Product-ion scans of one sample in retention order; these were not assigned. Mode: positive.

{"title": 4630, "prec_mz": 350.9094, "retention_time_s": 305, "peaks": [[136.944, 100], [176.880, 64], [94.933, 38], [49.063, 13], [52.944, 13], [115.983, 13], [119.004, 13], [123.973, 13], [127.978, 13], [138.175, 13], [139.108, 13], [150.898, 13], [170.007, 13], [237.746, 13]]}

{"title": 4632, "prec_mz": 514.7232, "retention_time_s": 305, "peaks": [[176.880, 100], [178.878, 19], [314.794, 11], [316.802, 11], [452.733, 11], [94.934, 8], [136.954, 8], [138.941, 8], [236.897, 8], [318.904, 8], [372.767, 8], [57.017, 4], [74.029, 4], [153.065, 4]]}

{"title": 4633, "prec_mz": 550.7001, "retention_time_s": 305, "peaks": [[176.880, 100], [452.724, 21], [314.799, 13], [52.068, 8], [80.936, 8], [178.880, 8], [370.440, 8], [390.843, 8], [57.938, 4], [100.039, 4], [125.851, 4], [134.136, 4], [139.817, 4], [150.072, 4]]}

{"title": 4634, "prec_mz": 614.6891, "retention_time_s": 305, "peaks": [[176.884, 100], [452.730, 49], [454.708, 42], [508.687, 25], [178.882, 19], [314.862, 19], [472.720, 19], [138.923, 12], [184.795, 12], [320.898, 12], [372.751, 12], [374.767, 12], [396.787, 12], [418.877, 12]]}

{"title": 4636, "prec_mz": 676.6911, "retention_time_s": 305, "peaks": [[508.677, 100], [454.717, 62], [176.879, 33], [452.715, 30], [552.698, 16], [370.757, 10], [372.765, 10], [456.712, 10], [472.726, 10], [510.679, 10], [94.934, 6], [178.880, 6], [310.097, 6], [374.764, 6]]}

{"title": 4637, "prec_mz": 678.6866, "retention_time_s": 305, "peaks": [[510.692, 100], [176.880, 40], [456.718, 32], [454.705, 29], [554.695, 16], [178.886, 11], [452.724, 11], [474.721, 11], [508.712, 11], [512.669, 11], [552.694, 11], [94.930, 5], [101.058, 5], [185.011, 5]]}

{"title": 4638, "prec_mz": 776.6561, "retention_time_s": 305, "peaks": [[590.632, 100], [510.689, 44], [608.675, 42], [176.880, 26], [592.629, 21], [591.630, 21], [554.695, 16], [456.706, 13], [508.687, 10], [512.666, 10], [552.714, 10], [610.660, 10], [178.877, 6], [452.721, 6]]}

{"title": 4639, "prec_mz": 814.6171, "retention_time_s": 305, "peaks": [[592.625, 100], [646.604, 96], [690.628, 56], [590.629, 34], [608.672, 27], [648.611, 27], [176.880, 20], [512.672, 20], [610.667, 20], [374.775, 14], [496.788, 14], [510.682, 14], [534.714, 14], [550.760, 14]]}

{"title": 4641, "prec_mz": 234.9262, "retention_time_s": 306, "peaks": [[136.944, 100], [176.882, 100], [178.886, 50], [49.045, 25], [60.047, 25], [72.084, 25], [82.090, 25], [104.927, 25], [105.117, 25], [118.077, 25], [157.810, 21], [158.186, 21], [160.834, 21], [163.102, 21]]}

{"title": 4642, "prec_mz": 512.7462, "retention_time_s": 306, "peaks": [[176.879, 100], [178.886, 18], [370.773, 18], [314.814, 12], [316.807, 12], [412.778, 12], [414.771, 12], [100.060, 6], [138.865, 6], [178.073, 6], [187.783, 6], [194.963, 6], [234.920, 6], [236.216, 6]]}

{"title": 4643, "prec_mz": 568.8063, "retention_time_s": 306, "peaks": [[176.877, 100], [100.963, 22], [314.804, 22], [316.797, 22], [372.768, 22], [45.016, 11], [106.900, 11], [138.101, 11], [150.862, 11], [192.804, 11], [216.939, 11], [219.975, 11], [220.745, 11], [238.032, 11]]}

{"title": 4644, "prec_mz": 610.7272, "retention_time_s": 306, "peaks": [[370.768, 100], [314.802, 44], [316.797, 44], [176.877, 33], [414.760, 33], [138.926, 22], [178.882, 22], [355.096, 22], [412.761, 22], [454.715, 22], [499.273, 22], [41.939, 11], [57.896, 11], [59.010, 11]]}

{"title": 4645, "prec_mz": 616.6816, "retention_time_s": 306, "peaks": [[454.718, 100], [176.879, 80], [314.799, 80], [396.806, 80], [456.722, 60], [178.880, 40], [298.825, 40], [374.816, 40], [398.805, 40], [510.699, 40], [47.920, 20], [96.000, 20], [131.079, 20], [143.913, 20]]}

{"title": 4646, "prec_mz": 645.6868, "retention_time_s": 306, "peaks": [[176.881, 100], [178.879, 60], [617.399, 40], [65.947, 20], [94.931, 20], [133.067, 20], [134.029, 20], [167.921, 20], [168.812, 20], [247.803, 20], [270.020, 20], [281.863, 20], [297.694, 20], [380.908, 20]]}

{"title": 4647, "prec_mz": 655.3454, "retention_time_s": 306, "peaks": [[655.343, 100], [176.879, 11], [611.310, 11], [637.347, 7], [653.283, 7], [46.993, 4], [62.043, 4], [81.999, 4], [122.132, 4], [137.906, 4], [178.882, 4], [202.839, 4], [296.952, 4], [319.392, 4]]}

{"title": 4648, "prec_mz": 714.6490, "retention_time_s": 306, "peaks": [[590.650, 100], [176.882, 76], [655.343, 76], [510.692, 61], [454.718, 46], [608.665, 46], [396.795, 30], [452.781, 30], [456.716, 30], [528.639, 30], [528.771, 30], [554.666, 30], [611.317, 30], [54.008, 15]]}

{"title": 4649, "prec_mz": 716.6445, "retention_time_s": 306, "peaks": [[592.622, 100], [452.781, 52], [176.881, 39], [512.682, 39], [436.747, 26], [456.704, 26], [510.683, 26], [534.724, 26], [60.049, 13], [67.067, 13], [178.858, 13], [209.954, 13], [354.794, 13], [374.765, 13]]}

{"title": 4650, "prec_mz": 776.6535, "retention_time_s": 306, "peaks": [[590.636, 100], [608.655, 36], [592.632, 29], [510.683, 22], [508.684, 13], [176.890, 8], [453.352, 8], [552.692, 8], [554.696, 8], [591.644, 8], [606.659, 8], [610.664, 8], [652.651, 8], [47.972, 4]]}

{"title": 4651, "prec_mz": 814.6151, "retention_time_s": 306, "peaks": [[646.601, 100], [592.629, 62], [690.610, 55], [176.881, 38], [610.671, 38], [590.633, 28], [594.732, 28], [608.665, 28], [648.594, 28], [510.670, 19], [144.112, 9], [178.879, 9], [260.131, 9], [261.100, 9]]}

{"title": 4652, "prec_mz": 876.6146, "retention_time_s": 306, "peaks": [[646.605, 100], [690.606, 58], [648.594, 44], [692.620, 24], [176.881, 19], [592.639, 19], [659.595, 19], [708.653, 19], [505.870, 10], [590.643, 10], [610.692, 10], [612.398, 10], [660.592, 10], [661.593, 10]]}

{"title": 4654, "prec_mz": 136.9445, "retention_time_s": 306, "peaks": [[120.044, 100], [120.913, 50], [121.078, 50], [44.037, 43], [45.064, 43], [47.008, 43], [55.978, 43], [59.080, 43], [64.027, 43], [69.073, 43], [69.996, 43], [75.011, 43], [76.016, 43], [78.033, 43]]}

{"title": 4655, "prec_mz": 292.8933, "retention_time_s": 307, "peaks": [[176.879, 100], [94.933, 34], [96.937, 22], [47.074, 11], [63.041, 11], [66.910, 11], [126.134, 11], [159.077, 11], [160.852, 11], [172.084, 11], [194.890, 11], [232.846, 11], [176.182, 10], [182.813, 10]]}

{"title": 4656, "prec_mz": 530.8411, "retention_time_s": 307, "peaks": [[176.881, 100], [334.870, 33], [192.918, 22], [234.924, 17], [94.937, 11], [252.931, 11], [290.890, 11], [332.811, 11], [59.987, 6], [76.020, 6], [136.949, 6], [138.921, 6], [170.865, 6], [180.850, 6]]}

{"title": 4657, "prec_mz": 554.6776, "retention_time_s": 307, "peaks": [[176.881, 100], [358.847, 30], [454.718, 30], [260.855, 20], [316.807, 20], [50.000, 10], [64.910, 10], [124.125, 10], [156.918, 10], [178.877, 10], [212.181, 10], [244.814, 10], [250.174, 10], [287.902, 10]]}

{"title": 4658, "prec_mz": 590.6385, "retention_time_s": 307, "peaks": [[176.881, 100], [334.876, 62], [452.712, 36], [94.934, 22], [432.861, 22], [350.916, 14], [394.913, 14], [420.063, 14], [436.741, 14], [590.646, 14], [102.935, 7], [120.945, 7], [138.916, 7], [151.948, 7]]}

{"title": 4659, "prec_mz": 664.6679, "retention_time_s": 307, "peaks": [[176.881, 100], [370.770, 50], [73.091, 25], [93.084, 25], [94.936, 25], [140.914, 25], [141.088, 25], [224.956, 25], [258.730, 25], [322.057, 25], [332.796, 25], [339.806, 25], [353.942, 25], [380.941, 25]]}

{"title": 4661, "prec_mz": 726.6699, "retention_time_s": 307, "peaks": [[176.881, 100], [178.894, 20], [412.776, 20], [432.858, 20], [496.714, 20], [530.838, 20], [91.019, 10], [94.951, 10], [269.159, 10], [284.831, 10], [372.833, 10], [394.444, 10], [394.821, 10], [452.700, 10]]}

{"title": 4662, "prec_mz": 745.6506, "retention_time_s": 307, "peaks": [[176.877, 100], [60.994, 16], [94.927, 16], [150.172, 16], [178.879, 16], [207.135, 16], [232.958, 16], [261.193, 16], [274.796, 16], [316.812, 16], [386.184, 16], [405.903, 16], [425.431, 16], [432.852, 16]]}

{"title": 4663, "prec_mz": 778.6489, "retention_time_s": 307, "peaks": [[592.632, 100], [610.650, 31], [594.632, 24], [113.959, 16], [176.884, 16], [510.702, 16], [512.682, 16], [590.640, 16], [73.036, 8], [259.090, 8], [277.896, 8], [308.979, 8], [412.276, 8], [456.719, 8]]}

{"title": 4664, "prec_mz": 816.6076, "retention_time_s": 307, "peaks": [[594.632, 100], [632.701, 100], [648.611, 100], [176.879, 50], [178.880, 50], [534.750, 50], [591.651, 50], [592.629, 50], [634.692, 50], [692.617, 50], [44.951, 25], [63.900, 25], [75.045, 25], [301.698, 25]]}

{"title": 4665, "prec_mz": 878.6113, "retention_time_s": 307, "peaks": [[648.601, 100], [176.882, 20], [646.612, 20], [650.592, 20], [692.624, 20], [178.879, 13], [611.633, 13], [661.589, 13], [694.623, 13], [151.110, 7], [177.863, 7], [180.159, 7], [190.057, 7], [224.257, 7]]}

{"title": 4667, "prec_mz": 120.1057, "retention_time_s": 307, "peaks": [[102.093, 100], [58.067, 77], [59.075, 48], [43.020, 7], [60.082, 7], [74.103, 4], [45.058, 3], [120.104, 3], [44.054, 2], [56.053, 2], [73.091, 2], [92.020, 2], [103.060, 2]]}

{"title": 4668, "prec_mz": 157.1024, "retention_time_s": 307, "peaks": [[70.067, 100], [102.095, 60], [58.069, 30], [98.979, 30], [59.074, 22], [82.053, 22], [111.057, 22], [42.033, 15], [83.064, 15], [42.948, 7], [54.992, 7], [69.061, 7], [74.097, 7], [94.042, 7]]}

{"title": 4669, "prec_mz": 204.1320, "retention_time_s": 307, "peaks": [[85.032, 100], [71.052, 5], [158.139, 5], [46.067, 4], [60.081, 3], [144.104, 3], [57.035, 2], [58.069, 2], [70.070, 2], [84.083, 2], [99.045, 2], [102.968, 2]]}

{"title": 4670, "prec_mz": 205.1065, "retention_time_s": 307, "peaks": [[100.025, 100], [60.081, 31], [85.033, 19], [86.038, 8], [146.032, 8], [45.060, 5], [47.068, 5], [58.067, 5], [67.045, 5], [71.048, 5], [96.085, 5], [118.033, 5], [158.126, 5], [44.052, 3]]}

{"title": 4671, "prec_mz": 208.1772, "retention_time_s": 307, "peaks": [[208.176, 100], [193.154, 61], [100.026, 25], [178.128, 25], [192.146, 25], [123.072, 17], [163.083, 17], [60.076, 8], [63.942, 8], [66.080, 8], [142.165, 8], [152.092, 8], [196.243, 8], [40.909, 7]]}

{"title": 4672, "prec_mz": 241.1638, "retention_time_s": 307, "peaks": [[98.978, 100], [241.165, 67], [178.879, 23], [96.932, 12], [58.067, 10], [40.960, 8], [84.083, 8], [94.932, 8], [196.103, 8], [70.070, 5], [100.112, 5], [128.115, 5], [144.102, 5], [54.987, 2]]}

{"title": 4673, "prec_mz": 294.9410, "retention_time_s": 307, "peaks": [[136.944, 100], [96.929, 50], [173.175, 50], [176.884, 50], [178.884, 50], [241.174, 50], [51.956, 25], [78.986, 25], [86.062, 25], [94.932, 25], [96.084, 25], [98.067, 25], [98.979, 25], [115.154, 25]]}

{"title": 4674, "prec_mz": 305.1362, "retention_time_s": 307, "peaks": [[150.060, 100], [112.088, 56], [214.102, 56], [110.075, 42], [156.083, 42], [199.098, 42], [226.100, 42], [232.120, 42], [242.104, 42], [244.118, 42], [270.103, 42], [83.060, 28], [124.083, 28], [243.135, 28]]}

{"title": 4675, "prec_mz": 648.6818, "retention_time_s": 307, "peaks": [[452.712, 100], [426.790, 67], [64.013, 33], [110.073, 33], [150.053, 33], [176.881, 33], [217.969, 33], [224.170, 33], [269.946, 33], [355.991, 33], [447.780, 33], [452.943, 33], [454.658, 33], [465.125, 33]]}

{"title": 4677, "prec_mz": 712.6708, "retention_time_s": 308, "peaks": [[452.721, 100], [454.703, 100], [508.687, 75], [552.699, 75], [176.881, 50], [418.877, 50], [526.776, 50], [606.674, 50], [131.893, 25], [145.003, 25], [154.937, 25], [251.039, 25], [259.083, 25], [271.151, 25]]}

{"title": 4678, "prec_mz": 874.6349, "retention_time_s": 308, "peaks": [[688.625, 100], [646.602, 95], [176.881, 49], [590.640, 49], [690.621, 49], [592.599, 32], [608.669, 32], [628.614, 32], [706.653, 32], [109.848, 16], [265.973, 16], [278.881, 16], [295.035, 16], [348.787, 16]]}

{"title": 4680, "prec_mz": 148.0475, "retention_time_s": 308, "peaks": [[74.010, 100], [88.026, 21], [46.998, 17], [102.002, 13], [44.982, 8], [120.017, 8], [133.027, 8], [58.066, 4], [59.077, 4], [60.079, 4], [61.012, 4], [67.066, 4], [70.066, 4], [87.017, 4]]}

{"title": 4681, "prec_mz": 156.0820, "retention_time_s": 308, "peaks": [[110.075, 100], [83.063, 43], [93.047, 35], [82.058, 19], [56.050, 13], [95.062, 13], [111.059, 13], [43.030, 6], [54.035, 6], [56.964, 6], [68.052, 6], [70.066, 6], [74.007, 6], [81.050, 6]]}

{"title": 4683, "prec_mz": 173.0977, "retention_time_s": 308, "peaks": [[70.067, 100], [173.094, 17], [116.073, 10], [83.051, 7], [73.894, 3], [96.060, 3], [100.021, 3], [110.072, 3], [127.092, 3], [134.060, 3], [148.106, 3], [152.076, 3], [40.960, 3], [66.049, 3]]}

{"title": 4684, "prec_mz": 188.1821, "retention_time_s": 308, "peaks": [[100.080, 100], [139.047, 80], [170.077, 80], [72.081, 60], [152.059, 60], [70.068, 40], [99.029, 40], [107.078, 40], [114.096, 40], [140.057, 40], [58.073, 20], [58.996, 20], [65.043, 20], [84.083, 20]]}

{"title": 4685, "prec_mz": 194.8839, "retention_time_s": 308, "peaks": [[59.908, 100], [89.059, 100], [106.063, 100], [135.097, 100], [136.049, 100], [140.148, 100], [163.049, 100], [40.904, 86], [79.887, 86], [126.833, 86], [128.906, 86], [130.093, 86], [130.967, 86], [134.094, 86]]}

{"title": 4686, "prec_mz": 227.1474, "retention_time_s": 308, "peaks": [[84.082, 100], [95.063, 37], [50.010, 19], [64.030, 19], [65.898, 19], [88.045, 19], [93.046, 19], [99.039, 19], [113.003, 19], [164.091, 19], [208.225, 19], [142.011, 16], [143.980, 16], [145.987, 16]]}

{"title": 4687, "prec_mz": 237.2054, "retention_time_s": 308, "peaks": [[125.079, 100], [40.963, 35], [107.065, 35], [120.013, 35], [63.006, 18], [81.071, 18], [94.940, 18], [97.081, 18], [108.045, 18], [131.070, 18], [173.173, 18], [176.879, 18], [209.871, 18], [210.869, 18]]}

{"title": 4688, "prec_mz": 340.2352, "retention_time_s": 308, "peaks": [[178.881, 100], [176.879, 72], [340.236, 27], [96.927, 14], [177.886, 14], [241.158, 14], [62.062, 7], [93.917, 7], [94.937, 7], [118.095, 7], [119.964, 7], [125.071, 7], [174.849, 7], [234.830, 7]]}

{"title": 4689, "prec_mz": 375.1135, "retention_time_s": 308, "peaks": [[176.877, 100], [276.834, 19], [178.888, 11], [269.178, 7], [72.876, 4], [145.970, 4], [151.827, 4], [159.027, 4], [194.883, 4], [214.894, 4], [215.121, 4], [232.836, 4], [261.089, 4], [271.234, 4]]}

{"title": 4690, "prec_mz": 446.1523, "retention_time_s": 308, "peaks": [[176.883, 100], [179.050, 50], [201.114, 50], [225.070, 50], [239.296, 50], [276.829, 50], [289.318, 50], [290.253, 50], [434.459, 50], [274.242, 43], [275.118, 43], [275.820, 43], [279.212, 43], [279.692, 43]]}

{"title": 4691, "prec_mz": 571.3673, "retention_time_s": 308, "peaks": [[571.362, 100], [203.234, 21], [374.814, 21], [63.043, 10], [161.111, 10], [169.097, 10], [176.873, 10], [189.010, 10], [218.143, 10], [276.890, 10], [282.146, 10], [291.713, 10], [326.057, 10], [329.699, 10]]}

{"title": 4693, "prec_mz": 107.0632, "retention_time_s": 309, "peaks": [[78.038, 100], [44.038, 86], [45.930, 86], [48.952, 86], [51.060, 86], [53.894, 86], [55.969, 86], [57.046, 86], [59.005, 86], [60.943, 86], [66.008, 86], [67.092, 86], [71.006, 86], [73.952, 86]]}

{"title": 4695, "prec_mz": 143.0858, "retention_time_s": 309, "peaks": [[97.077, 100], [70.069, 80], [55.057, 60], [72.084, 60], [40.963, 40], [44.053, 40], [56.051, 40], [57.058, 40], [58.067, 40], [84.912, 40], [54.036, 20], [84.046, 20], [112.012, 20], [112.842, 20]]}

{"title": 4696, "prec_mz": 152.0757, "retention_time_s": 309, "peaks": [[56.050, 100], [107.073, 100], [108.081, 67], [134.066, 67], [59.047, 33], [63.004, 33], [65.042, 33], [74.024, 33], [79.056, 33], [87.090, 33], [106.077, 33], [124.080, 33], [44.945, 29], [45.982, 29]]}

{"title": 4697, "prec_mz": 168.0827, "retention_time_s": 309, "peaks": [[95.063, 100], [107.063, 15], [68.050, 14], [109.067, 13], [97.077, 9], [124.087, 8], [82.053, 7], [83.062, 6], [80.049, 3]]}

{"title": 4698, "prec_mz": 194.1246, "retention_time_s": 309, "peaks": [[95.062, 100], [135.048, 33], [107.052, 25], [109.068, 25], [124.094, 25], [80.050, 17], [58.068, 8], [59.003, 8], [68.053, 8], [74.045, 8], [81.046, 8], [82.054, 8], [83.063, 8], [97.081, 8]]}

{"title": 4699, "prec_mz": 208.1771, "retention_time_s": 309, "peaks": [[208.178, 100], [193.154, 37], [178.128, 11], [123.070, 7], [192.149, 7], [74.061, 4], [86.065, 4], [107.048, 4], [109.133, 4], [112.998, 4], [121.026, 4], [162.090, 4], [165.119, 4], [138.025, 3]]}

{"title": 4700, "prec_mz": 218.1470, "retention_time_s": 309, "peaks": [[159.071, 100], [85.030, 84], [113.063, 74], [87.046, 26], [43.018, 13], [60.085, 13], [115.041, 13], [57.037, 6], [69.034, 6], [84.086, 6], [141.058, 6], [156.076, 6], [192.148, 6], [208.182, 6]]}

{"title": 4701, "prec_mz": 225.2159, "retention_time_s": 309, "peaks": [[96.087, 100], [101.013, 75], [70.067, 50], [82.071, 50], [82.999, 50], [85.032, 50], [111.005, 50], [124.028, 50], [141.065, 50], [159.073, 50], [208.182, 50], [77.037, 25], [79.059, 25], [87.050, 25]]}

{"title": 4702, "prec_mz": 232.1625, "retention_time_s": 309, "peaks": [[85.029, 100], [43.982, 12], [62.060, 12], [79.907, 12], [176.871, 12], [182.058, 12], [197.817, 12], [206.917, 12], [208.176, 12], [45.917, 11], [47.054, 11], [51.010, 11], [149.166, 11], [149.873, 11]]}

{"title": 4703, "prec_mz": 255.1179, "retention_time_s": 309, "peaks": [[110.078, 100], [155.834, 50], [156.086, 50], [40.960, 25], [70.069, 25], [94.975, 25], [100.043, 25], [121.015, 25], [122.075, 25], [135.118, 25], [142.088, 25], [146.154, 25], [149.022, 25], [216.188, 25]]}

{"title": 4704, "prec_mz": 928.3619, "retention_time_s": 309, "peaks": [[928.366, 100], [176.883, 12], [424.771, 8], [569.218, 8], [749.507, 8], [85.042, 4], [171.149, 4], [184.226, 4], [194.796, 4], [194.908, 4], [196.786, 4], [237.207, 4], [248.033, 4], [333.653, 4]]}

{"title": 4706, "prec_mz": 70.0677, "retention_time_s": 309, "peaks": [[70.068, 100], [68.051, 35], [40.946, 9], [43.056, 9], [52.982, 9], [57.462, 9], [41.908, 7], [44.984, 7], [45.972, 7], [46.974, 7], [48.009, 7], [56.314, 7], [57.165, 7], [57.355, 7]]}

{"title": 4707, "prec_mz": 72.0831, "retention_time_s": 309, "peaks": [[42.034, 100], [56.051, 58], [57.058, 58], [70.067, 35], [72.081, 35], [63.382, 23], [41.026, 12], [54.891, 12], [55.054, 12], [57.426, 12], [60.169, 12], [63.165, 12], [68.036, 12], [47.013, 10]]}

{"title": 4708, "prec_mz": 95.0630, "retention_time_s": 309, "peaks": [[68.052, 100], [54.037, 67], [95.064, 67], [41.002, 33], [45.005, 33], [67.045, 33], [42.035, 29], [43.056, 29], [55.043, 29], [56.047, 29], [57.058, 29], [58.890, 29], [61.054, 29], [62.013, 29]]}

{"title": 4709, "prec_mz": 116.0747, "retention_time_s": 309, "peaks": [[70.067, 100]]}

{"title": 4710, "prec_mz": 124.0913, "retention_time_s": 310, "peaks": [[42.035, 100], [70.068, 94], [95.062, 19], [68.050, 6], [82.055, 6], [97.078, 4], [56.050, 4], [81.054, 4], [82.999, 4], [109.067, 4], [41.040, 3], [80.050, 3], [107.064, 3]]}

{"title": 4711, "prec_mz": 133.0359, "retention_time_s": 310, "peaks": [[44.051, 100], [58.995, 100], [72.006, 100], [87.105, 100], [42.043, 50], [44.979, 50], [61.013, 50], [70.993, 50], [74.969, 50], [95.069, 50], [109.055, 50], [41.039, 43], [43.020, 43], [46.977, 43]]}

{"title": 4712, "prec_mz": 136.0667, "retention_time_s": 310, "peaks": [[119.036, 100], [136.067, 50], [91.057, 45], [92.024, 19], [65.041, 16], [82.045, 16], [94.038, 12], [109.052, 12], [67.030, 8], [55.042, 4], [68.961, 4], [93.065, 4], [107.061, 4], [121.874, 4]]}

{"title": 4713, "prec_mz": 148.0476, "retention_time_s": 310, "peaks": [[74.007, 100], [46.997, 14], [102.004, 10], [88.021, 10], [58.065, 2], [84.083, 2], [119.038, 2], [120.010, 2]]}

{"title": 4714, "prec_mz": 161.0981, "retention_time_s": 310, "peaks": [[74.062, 100], [42.033, 87], [56.050, 84], [98.064, 40], [57.032, 25], [99.059, 23], [76.040, 23], [71.061, 20], [102.058, 16], [70.067, 13], [72.047, 13], [84.044, 8], [100.040, 8], [43.019, 8]]}

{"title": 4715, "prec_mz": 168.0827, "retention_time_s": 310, "peaks": [[95.063, 100], [68.050, 19], [109.065, 11], [97.078, 11], [107.064, 10], [82.054, 8], [124.089, 7], [83.064, 7], [56.049, 4], [80.049, 2]]}

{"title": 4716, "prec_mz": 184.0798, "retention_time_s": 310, "peaks": [[125.002, 100], [95.062, 88], [86.100, 83], [98.985, 66], [82.999, 40], [71.075, 34], [111.005, 34], [109.065, 27], [101.011, 20], [104.108, 20], [60.082, 14], [68.051, 14], [107.068, 14], [124.029, 14]]}

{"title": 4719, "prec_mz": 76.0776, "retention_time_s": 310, "peaks": [[58.067, 100], [42.034, 8], [59.075, 3], [60.045, 3], [43.044, 2], [56.052, 2]]}

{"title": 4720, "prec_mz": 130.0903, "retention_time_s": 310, "peaks": [[70.067, 100], [41.039, 5], [58.066, 5], [43.053, 3], [56.050, 3], [77.041, 3], [84.084, 3]]}

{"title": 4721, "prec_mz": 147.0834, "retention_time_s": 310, "peaks": [[64.926, 100], [84.086, 20], [65.039, 14], [91.056, 14], [56.058, 7], [67.052, 7], [70.064, 7], [79.056, 7], [85.008, 7], [90.034, 7], [102.049, 7], [105.957, 7], [119.053, 7], [133.969, 7]]}

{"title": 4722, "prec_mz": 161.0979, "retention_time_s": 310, "peaks": [[42.034, 100], [56.051, 75], [74.061, 69], [71.062, 26], [99.057, 22], [98.061, 21], [57.035, 18], [102.056, 18], [76.040, 17], [43.018, 9], [70.067, 7], [84.046, 7], [100.044, 6], [45.034, 5]]}

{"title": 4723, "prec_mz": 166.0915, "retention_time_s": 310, "peaks": [[120.084, 100], [103.055, 34], [94.064, 19], [121.089, 17], [79.056, 14], [77.040, 11], [93.073, 11], [84.003, 9], [112.012, 9], [73.031, 6], [74.058, 6], [82.063, 6], [91.062, 6], [100.040, 6]]}

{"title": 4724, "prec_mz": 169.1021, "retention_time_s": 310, "peaks": [[134.063, 100], [96.066, 45], [95.063, 34], [152.074, 28], [108.067, 15], [68.053, 12], [69.054, 12], [106.066, 12], [44.051, 9], [57.071, 9], [79.055, 9], [110.073, 9], [125.088, 9], [71.068, 6]]}

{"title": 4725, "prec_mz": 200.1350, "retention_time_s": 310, "peaks": [[98.976, 100], [54.987, 7], [118.069, 7], [126.098, 7], [154.049, 7], [71.951, 4], [119.078, 4], [122.099, 4], [200.138, 4]]}

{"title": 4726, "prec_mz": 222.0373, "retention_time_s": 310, "peaks": [[98.978, 100], [71.953, 4], [86.098, 4], [96.997, 4], [41.928, 2], [54.986, 2], [62.030, 2], [87.047, 2], [116.991, 2], [118.066, 2], [150.074, 2], [154.051, 2], [168.908, 2], [176.132, 2]]}

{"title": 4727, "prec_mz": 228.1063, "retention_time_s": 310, "peaks": [[110.073, 100], [83.062, 14], [98.980, 14], [156.083, 14], [111.060, 9], [46.979, 5], [57.053, 5], [58.049, 5], [68.050, 5], [71.068, 5], [72.041, 5], [84.088, 5], [85.078, 5], [93.045, 5]]}

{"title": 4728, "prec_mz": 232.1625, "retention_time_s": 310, "peaks": [[85.029, 100], [60.082, 32], [43.060, 16], [45.972, 16], [87.926, 16], [139.032, 16], [168.085, 16], [187.955, 16], [45.035, 14], [156.078, 14], [156.194, 14], [157.129, 14], [158.169, 14], [159.998, 14]]}

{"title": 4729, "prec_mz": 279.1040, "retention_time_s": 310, "peaks": [[149.027, 100], [201.056, 15], [57.070, 15], [158.070, 4], [178.877, 4], [121.033, 3], [122.071, 3]]}

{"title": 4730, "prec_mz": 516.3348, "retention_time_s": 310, "peaks": [[516.333, 100], [417.262, 21], [279.104, 10], [149.027, 9], [253.173, 6], [257.162, 6], [86.102, 4], [176.881, 4], [178.879, 4], [213.020, 4], [225.131, 4], [356.899, 4], [399.241, 4], [457.284, 4]]}

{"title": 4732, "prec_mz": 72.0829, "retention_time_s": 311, "peaks": [[56.052, 100], [42.037, 80], [57.059, 80], [72.084, 60], [41.041, 40], [44.350, 20], [47.056, 20], [48.091, 20], [58.659, 20], [63.145, 20], [43.999, 17], [46.918, 17], [51.909, 17], [53.998, 17]]}

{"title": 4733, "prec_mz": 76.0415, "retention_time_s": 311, "peaks": [[58.066, 100], [60.046, 7], [42.033, 6], [43.043, 3], [59.074, 2]]}

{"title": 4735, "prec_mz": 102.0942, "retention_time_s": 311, "peaks": [[58.066, 100], [41.039, 16], [59.076, 16], [42.034, 13], [43.054, 13], [50.923, 6], [72.047, 6], [40.029, 3], [44.053, 3], [51.910, 3], [54.987, 3], [56.055, 3], [87.073, 3], [44.956, 3]]}

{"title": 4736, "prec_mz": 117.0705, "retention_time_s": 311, "peaks": [[42.035, 100], [71.069, 23], [70.067, 6]]}

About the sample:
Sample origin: Homo sapiens
MS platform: ABI Sciex 6600 TripleTOF
Strain: MCF-7
Material: breast cancer cells
Genotype: wild type
Run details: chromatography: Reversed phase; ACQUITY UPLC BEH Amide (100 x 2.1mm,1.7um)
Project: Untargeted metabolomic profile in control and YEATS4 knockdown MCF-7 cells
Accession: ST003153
